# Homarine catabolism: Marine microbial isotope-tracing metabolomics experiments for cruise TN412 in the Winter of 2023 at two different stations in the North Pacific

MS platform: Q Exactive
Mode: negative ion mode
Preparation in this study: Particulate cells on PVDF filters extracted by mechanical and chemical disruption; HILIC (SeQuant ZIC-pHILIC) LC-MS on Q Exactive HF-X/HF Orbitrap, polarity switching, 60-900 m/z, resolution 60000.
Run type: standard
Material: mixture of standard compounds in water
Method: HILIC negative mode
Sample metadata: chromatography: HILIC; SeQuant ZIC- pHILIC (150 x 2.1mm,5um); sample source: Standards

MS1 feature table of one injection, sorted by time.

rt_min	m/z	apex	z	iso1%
4.58	106.020	5.1e4	-	-
4.58	190.081	5.0e4	-	-
4.58	228.100	4.9e4	-	-
4.59	137.082	6.4e4	-	-
4.59	238.128	5.9e4	-	-
4.59	153.066	5.7e4	-	-
4.59	220.084	5.4e4	-	-
4.61	61.998	1.0e5	-	-
4.61	68.024	7.9e4	-	-
4.62	177.041	6.4e4	-	-
4.62	195.088	5.0e4	-	-
4.64	121.028	7.8e4	-	-
4.64	114.935	7.0e4	-	-
4.64	212.018	5.0e4	-	-
4.65	254.116	4.9e4	-	-
4.67	61.005	5.2e4	-	-
4.68	170.996	5.0e4	-	-
4.70	135.970	6.2e4	-	-
4.70	71.013	5.6e4	-	-
4.71	61.001	4.3e5	-	-
4.71	148.087	8.7e4	-	-
4.71	89.023	7.8e4	-	-
4.71	61.027	7.5e4	-	-
4.71	168.077	6.1e4	-	-
4.71	219.088	5.8e4	-	-
4.73	109.051	1.8e5	-	-
4.73	211.912	5.4e4	-	-
4.74	61.017	4.1e5	-	-
4.74	136.034	1.2e5	-	-
4.74	61.036	8.0e4	-	-
4.74	473.283	6.3e4	-	-
4.74	181.073	5.2e4	-	-
4.79	240.089	6.0e4	-	-
4.80	92.032	2.6e5	-	-
4.80	148.062	1.9e5	-	-
4.80	160.087	9.2e4	-	-
4.80	143.082	8.7e4	-	-
4.80	218.068	7.5e4	-	-
4.80	153.030	7.1e4	-	-
4.80	96.032	6.4e4	-	-
4.80	226.110	6.3e4	-	-
4.80	181.051	5.5e4	-	-
4.80	69.016	5.4e4	-	-
4.80	178.081	5.0e4	-	-
4.82	115.006	6.0e4	-	-
4.83	93.033	3.9e5	-	-
4.83	205.073	1.1e5	-	-
4.83	116.034	1.1e5	-	-
4.83	103.029	1.0e5	-	-
4.83	126.066	9.7e4	-	-
4.83	179.093	8.5e4	-	-
4.83	147.075	8.1e4	-	-
4.83	174.086	7.6e4	-	-
4.83	192.089	7.5e4	-	-
4.83	162.030	7.2e4	-	-
4.83	125.054	6.5e4	-	-
4.83	105.982	6.3e4	-	-
4.83	163.070	6.2e4	-	-
4.83	264.101	5.8e4	-	-
4.83	106.060	5.5e4	-	-
4.83	125.046	5.5e4	-	-
4.85	61.017	2.2e5	-	-
4.85	129.091	8.2e4	-	-
4.85	176.065	6.6e4	-	-
4.86	215.105	8.4e4	-	-
4.86	222.078	7.6e4	-	-
4.86	253.085	7.2e4	-	-
4.86	123.038	7.1e4	-	-
4.86	207.088	6.6e4	-	-
4.86	197.058	6.0e4	-	-
4.86	141.020	5.4e4	-	-
4.86	100.003	5.3e4	-	-
4.86	180.958	5.0e4	-	-
4.88	177.041	6.7e4	-	-
4.88	166.957	5.9e4	-	-
4.88	112.059	5.1e4	-	-
4.91	232.084	8.2e4	-	-
4.91	170.996	6.5e4	-	-
4.91	153.066	6.3e4	-	-
4.91	245.116	4.8e4	-	-
4.92	197.083	1.3e5	-	-
4.92	240.100	8.5e4	-	-
4.96	141.030	4.9e4	-	-
4.97	87.008	7.6e4	-	-
4.97	144.043	5.4e4	-	-
4.99	115.039	5.0e5	-	-
4.99	213.074	1.7e5	-	-
4.99	134.046	1.6e5	-	-
4.99	94.004	1.4e5	-	-
4.99	199.081	5.6e4	-	-
4.99	192.077	5.3e4	-	-
5.00	89.023	6.7e4	-	-
5.00	149.035	6.5e4	-	-
5.00	118.004	5.3e4	-	-
5.02	129.055	1.2e5	-	-
5.02	199.062	1.1e5	-	-
5.02	217.084	8.1e4	-	-
5.02	269.116	7.2e4	-	-
5.02	199.098	6.8e4	-	-
5.02	282.111	5.5e4	-	-
5.02	203.068	5.4e4	-	-
5.03	61.002	2.0e5	-	-
5.03	235.121	1.0e5	-	-
5.05	141.066	8.2e4	-	-
5.05	171.138	5.1e4	-	-
5.06	230.140	6.0e4	-	-
5.08	207.088	6.8e4	-	-
5.08	264.101	6.4e4	-	-
5.08	253.121	5.7e4	-	-
5.09	125.054	6.9e4	-	-
5.09	153.077	6.4e4	-	-
5.09	226.110	6.0e4	-	-
5.09	238.084	5.7e4	-	-
5.11	293.176	6.0e4	-	-
5.12	121.029	7.9e4	-	-
5.12	219.088	6.0e4	-	-
5.14	64.005	8.5e4	-	-
5.14	83.032	7.4e4	-	-
5.14	190.062	7.3e4	-	-
5.14	203.057	7.1e4	-	-
5.14	166.098	4.9e4	-	-
5.15	215.068	6.5e4	-	-
5.17	93.033	4.2e5	-	-
5.17	168.077	6.1e4	-	-
5.17	85.003	5.8e4	-	-
5.18	61.027	7.3e4	-	-
5.18	220.084	5.6e4	-	-
5.20	181.073	5.9e4	-	-
5.20	205.109	5.7e4	-	-
5.20	163.070	5.5e4	-	-
5.20	197.058	5.3e4	-	-
5.20	69.016	5.2e4	-	-
5.21	205.159	1.4e5	-	-
5.21	93.020	6.8e4	-	-
5.21	174.086	5.3e4	-	-
5.23	284.268	9.8e4	-	-
5.23	68.995	8.5e4	-	-
5.23	103.028	7.9e4	-	-
5.23	184.007	7.2e4	-	-
5.24	61.017	4.7e5	-	-
5.24	96.019	7.3e4	-	-
5.24	217.073	5.9e4	-	-
5.24	144.974	5.2e4	-	-
5.26	171.138	5.6e4	-	-
5.26	181.051	5.5e4	-	-
5.26	61.986	5.2e4	-	-
5.26	212.018	4.9e4	-	-
5.27	135.043	1.2e5	-	-
5.27	170.072	7.3e4	-	-
5.27	473.283	6.6e4	-	-
5.27	241.121	5.7e4	-	-
5.30	147.075	5.5e4	-	-
5.32	135.050	3.2e5	-	-
5.32	100.003	8.5e4	-	-
5.32	80.916	7.6e4	-	-
5.32	112.059	6.6e4	-	-
5.32	106.020	5.6e4	-	-
5.32	259.095	4.9e4	-	-
5.33	158.072	2.5e5	-	-
5.33	114.935	7.6e4	-	-
5.35	160.087	8.7e4	-	-
5.36	199.170	5.3e4	-	-
5.38	197.042	8.9e4	-	-
5.40	213.074	1.5e5	-	-
5.40	294.904	6.2e4	-	-
5.40	129.030	5.2e4	-	-
5.43	187.098	1.2e5	-	-
5.43	282.111	8.8e4	-	-
5.43	61.036	7.1e4	-	-
5.43	238.085	6.7e4	-	-
5.43	253.085	6.4e4	-	-
5.43	239.140	5.8e4	-	-
5.43	103.039	4.9e4	-	-
5.44	234.099	5.5e4	-	-
5.44	293.176	5.1e4	-	-
5.46	61.017	2.5e5	-	-
5.46	336.328	8.6e4	-	-
5.47	71.013	8.8e4	-	-
5.48	201.089	2.2e5	-	-
5.48	134.059	2.0e5	-	-
5.48	146.046	1.4e5	-	-
5.48	215.094	8.2e4	-	-
5.48	174.086	7.3e4	-	-
5.48	219.088	6.9e4	-	-
5.48	217.073	6.5e4	-	-
5.48	240.100	6.4e4	-	-
5.48	264.101	6.4e4	-	-
5.48	226.085	5.4e4	-	-
5.48	106.019	4.9e4	-	-
5.48	197.058	4.8e4	-	-
5.50	61.001	3.6e5	-	-
5.50	148.062	2.4e5	-	-
5.50	94.040	2.3e5	-	-
5.50	96.044	1.1e5	-	-
5.50	178.081	6.4e4	-	-
5.52	108.019	5.0e5	-	-
5.52	160.062	3.3e5	-	-
5.52	119.035	1.9e5	-	-
5.52	121.028	1.3e5	-	-
5.52	165.041	1.0e5	-	-
